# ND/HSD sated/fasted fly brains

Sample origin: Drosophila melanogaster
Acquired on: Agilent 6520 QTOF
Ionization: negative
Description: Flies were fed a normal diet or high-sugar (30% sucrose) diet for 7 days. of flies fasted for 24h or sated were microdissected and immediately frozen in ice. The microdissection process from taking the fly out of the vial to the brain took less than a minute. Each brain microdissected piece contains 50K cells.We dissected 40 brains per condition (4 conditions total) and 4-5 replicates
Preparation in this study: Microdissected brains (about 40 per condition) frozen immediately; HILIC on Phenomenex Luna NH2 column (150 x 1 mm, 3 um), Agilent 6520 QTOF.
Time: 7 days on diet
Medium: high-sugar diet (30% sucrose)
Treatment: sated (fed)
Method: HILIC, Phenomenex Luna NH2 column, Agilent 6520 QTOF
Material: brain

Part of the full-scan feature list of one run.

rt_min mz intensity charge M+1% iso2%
19.36 98.953 1.0e3 - - -
19.38 384.011 1.8e3 - - -
19.38 439.051 1.8e3 - - -
19.38 517.027 1.7e3 - - -
19.38 406.019 1.6e3 - - -
19.38 338.887 1.5e3 - - -
19.38 141.016 1.2e3 - - -
19.38 1000.921 1.2e3 - - -
19.38 275.090 1.1e3 - - -
19.38 482.101 1.0e3 - - -
19.38 967.998 9.9e2 - - -
19.39 360.072 3.4e3 - - -
19.39 312.891 2.7e3 - - -
19.39 693.117 2.1e3 - - -
19.39 784.150 1.8e3 1 33 -
19.39 383.056 1.5e3 - - -
19.39 390.866 1.3e3 - - -
19.39 450.026 8.4e2 - - -
19.41 563.988 1.7e3 - - -
19.41 481.031 1.7e3 - - -
19.41 503.997 1.7e3 - - -
19.41 481.985 1.6e3 - - -
19.41 708.133 1.2e3 - - -
19.41 134.048 1.0e3 - - -
19.41 350.849 8.9e2 - - -
19.41 691.975 8.8e2 - - -
19.43 112.938 3.3e3 - - -
19.43 256.897 2.4e3 - - -
19.44 252.925 2.7e3 - - -
19.46 248.975 1.3e3 - - -
19.46 143.011 8.4e2 - - -
19.48 291.030 8.7e2 - - -
19.48 300.952 7.8e2 - - -
19.51 196.930 2.3e3 - - -
19.51 202.974 1.1e3 - - -
19.51 280.906 8.5e2 - - -
19.54 274.901 1.3e3 - - -
19.54 300.948 7.5e2 - - -
19.56 214.890 1.1e3 - - -
19.56 178.971 8.6e2 - - -
